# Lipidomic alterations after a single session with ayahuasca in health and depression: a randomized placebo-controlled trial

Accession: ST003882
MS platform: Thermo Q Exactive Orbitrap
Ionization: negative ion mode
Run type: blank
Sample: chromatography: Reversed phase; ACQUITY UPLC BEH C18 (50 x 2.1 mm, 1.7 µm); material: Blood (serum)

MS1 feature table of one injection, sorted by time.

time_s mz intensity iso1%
757 381.1321 3.0e5 -
757 514.3042 2.7e5 -
757 362.9817 2.4e5 -
757 341.1600 2.4e5 -
757 313.2747 2.4e5 -
757 145.0869 2.4e5 -
757 509.3514 2.1e5 -
757 489.2330 2.0e5 -
757 323.0902 2.0e5 -
757 198.9756 1.9e5 -
758 397.1621 3.6e5 -
758 309.1532 2.8e5 -
758 141.0112 2.5e5 -
758 340.2937 2.3e5 -
758 128.0353 2.2e5 -
759 144.1110 2.9e5 -
759 291.1449 2.9e5 -
759 261.1707 2.3e5 -
759 165.0668 2.3e5 -
759 359.2439 2.3e5 -
759 475.1742 2.2e5 -
759 367.1342 2.1e5 -
759 387.2752 2.0e5 -
760 243.1963 2.4e5 -
760 186.0311 2.4e5 -
760 195.1027 2.3e5 -
760 469.1575 2.1e5 -
760 363.1217 2.0e5 -
760 327.1906 3.9e5 -
760 171.0663 3.9e5 -
760 126.9050 3.1e5 -
760 477.2697 2.6e5 -
760 422.3019 2.6e5 -
760 433.2441 2.6e5 -
760 443.2284 2.5e5 -
760 110.9758 2.4e5 -
760 229.0715 2.3e5 -
760 382.3408 2.1e5 -
760 461.2754 2.0e5 -
760 279.1638 1.8e5 -
